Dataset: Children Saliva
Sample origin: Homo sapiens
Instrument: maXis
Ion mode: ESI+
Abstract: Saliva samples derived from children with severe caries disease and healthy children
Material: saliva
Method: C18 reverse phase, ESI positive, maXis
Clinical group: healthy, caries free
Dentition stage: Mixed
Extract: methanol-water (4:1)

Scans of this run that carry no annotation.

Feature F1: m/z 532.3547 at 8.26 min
99.0901/5 149.0253/4 169.1907/4 207.2062/4 224.9317/6 249.0682/15 250.0702/6 256.0627/5 265.7442/4 269.0867/4 269.1205/4 289.0978/5 305.1274/39 306.1353/8 307.1287/4 325.1502/3 329.1685/4 345.1564/8 361.1933/76 362.1953/17 390.3863/7 392.3552/5 401.2271/12 417.2566/33 418.2556/14 445.3585/4 451.3539/4 457.2837/29 458.2943/11 473.3169/100 474.3210/22 495.2920/17 501.2172/4 513.3413/15 514.4276/4 514.4586/4

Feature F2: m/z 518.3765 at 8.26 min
97.1010/5 123.1174/4 175.0717/4 179.0956/3 209.1132/5 239.1369/5 249.0689/8 250.0678/4 268.2597/4 305.1298/14 347.1518/9 349.1579/6 361.1932/30 362.2074/6 380.3520/4 404.2063/4 406.1960/4 417.2551/7 429.2581/3 439.2521/4 440.1551/3 442.2572/4 444.1781/4 446.4014/4 473.2617/3 473.3203/35 474.3210/16 475.3262/3 499.2481/4 501.2284/6 503.1185/3 515.3352/93 515.5494/4 516.1420/5 516.2873/3 516.3373/100

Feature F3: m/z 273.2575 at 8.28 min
121.0985/25 137.1360/17 161.1357/16 163.1431/100 177.1631/37 217.1974/16 220.2177/18 231.1448/16 254.2081/15 270.7548/3 273.2541/53

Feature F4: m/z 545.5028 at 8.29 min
87.0573/12 88.0719/13 89.0620/7 123.1151/27 177.1234/8 227.1270/9 235.1726/10 238.9568/8 248.0774/12 285.0654/9 290.9578/11 323.0892/10 363.2181/15 363.2802/10 379.1261/11 381.2166/7 396.1427/9 415.3562/12 431.1799/8 432.1760/9 433.1858/9 435.1659/11 436.1845/7 447.3940/10 455.4068/9 472.4131/77 473.4128/21 474.4298/11 479.4107/7 484.1584/7 485.3798/8 524.4085/14 525.3924/8 543.3809/10 543.4302/10 545.5035/100

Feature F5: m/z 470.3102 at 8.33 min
105.0683/6 131.0491/4 136.0713/2 137.0069/2 137.0942/2 151.0200/2 152.0727/2 167.0217/2 173.0149/3 179.0040/4 184.0429/3 186.9755/2 191.1384/2 191.1779/2 195.1467/2 213.1112/3 219.0870/4 239.1252/2 247.2442/2 255.1547/8 274.1226/2 297.1700/2 299.0931/4 303.2130/3 332.2071/2 340.1739/2 386.3428/3 400.8499/3 415.2903/4 417.2538/3 424.3409/3 439.3675/2 450.2980/4 452.2885/2 468.4022/77 470.3104/100

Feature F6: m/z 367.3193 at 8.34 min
107.0973/2 121.0990/7 168.8614/6 177.1643/6 228.1192/6 257.2549/3 289.2922/5 310.2432/4 348.3392/2 349.3289/6 351.3587/2 365.1303/4 365.3056/11 365.3504/5 365.3865/5 367.3186/100

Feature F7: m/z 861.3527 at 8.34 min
83.0882/5 177.1250/6 185.0812/4 191.1408/3 193.1623/3 195.1367/28 196.1389/8 231.1366/4 233.1789/3 255.1554/41 256.1600/4 315.1066/4 362.2100/4 415.1393/7 423.3475/71 424.3485/16 431.1154/3 431.1764/100 431.2212/5 432.1848/33 433.1403/3 433.1852/13 433.2269/3 434.3593/6 436.3399/3 437.3353/7 439.3177/4 439.3557/3 439.4254/6 440.3715/43 441.3737/11 445.3262/8 446.3308/6 490.3025/4 513.3071/3 836.5411/3

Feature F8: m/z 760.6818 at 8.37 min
101.0620/5 109.0996/5 117.0919/6 119.0066/4 125.0889/7 175.1523/5 194.9943/4 195.1386/29 196.1407/14 210.0764/4 221.1508/4 231.1566/4 241.0052/4 251.2330/5 255.1586/39 256.1690/12 268.0563/4 299.0611/5 303.2997/4 329.3297/6 337.0966/6 337.2538/6 338.1899/5 338.3417/63 339.3422/17 339.3851/5 340.3462/6 359.0390/4 406.3404/5 420.9448/4 423.3448/100 424.3557/31 425.3720/8 432.2541/4 617.5659/4 760.6870/16

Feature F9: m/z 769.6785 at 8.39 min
101.0558/6 139.0734/6 163.0698/6 164.9835/8 179.0070/13 180.9689/5 180.9967/5 183.0012/6 192.9748/5 194.9947/15 195.9985/9 197.0072/5 211.0376/5 213.9988/5 219.1719/5 228.9960/10 235.0222/6 264.1024/5 266.0742/6 271.1197/6 276.9152/5 282.0990/5 321.1307/6 370.0512/5 421.3085/5 431.1782/7 436.2849/5 449.2868/6 473.8476/6 520.2435/5 527.3459/5 572.3939/7 699.4705/6 753.0836/5 767.7598/5 769.6732/100

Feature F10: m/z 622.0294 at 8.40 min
89.0602/6 123.1222/7 197.1589/7 217.1506/5 227.9192/6 229.9164/4 247.9285/5 267.0219/7 270.9261/10 283.9646/9 289.9532/7 292.9341/6 331.9498/7 342.2079/5 349.9640/5 351.9512/5 354.9375/11 373.1592/4 383.2639/6 393.9856/9 407.2919/5 413.9787/6 427.3794/6 435.3739/8 451.3019/6 452.9916/5 455.3002/8 485.3748/6 489.4343/5 490.2119/4 512.2678/4 528.7957/5 540.0086/7 619.5826/6 620.4406/5 622.0259/100

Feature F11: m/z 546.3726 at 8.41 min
123.0043/4 141.0371/4 207.0973/4 225.1469/5 239.1879/5 252.2033/3 263.0807/17 264.0807/8 281.2683/4 289.1808/5 307.2001/4 311.1588/3 319.1430/59 320.1472/10 355.2719/4 361.1819/4 375.2144/57 376.2117/14 377.2125/6 431.2696/45 432.2744/16 433.2740/9 445.2891/4 448.3286/3 472.3628/5 472.4185/3 474.4329/6 487.3340/100 488.3363/35 489.3349/7 499.3304/7 509.3105/18 509.3586/4 543.3527/4 544.3586/5 544.4498/4

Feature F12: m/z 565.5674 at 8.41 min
122.0235/7 124.0891/8 139.0115/13 172.0700/12 225.1508/11 249.1465/7 254.1353/8 281.2910/7 282.2821/100 283.2859/10 284.2866/7 299.3116/16 309.3284/15 310.3094/84 311.3098/16 327.3307/12 391.2776/8 392.2117/7 423.3412/9 432.2815/7 447.3387/11 463.3554/10 487.2568/10 487.3313/14 488.3365/12 489.3541/8 509.3137/11 529.4056/7 545.6269/6 550.4265/8 559.8493/7 562.4223/13 562.4838/10 562.5305/14 563.4684/19 565.5611/84
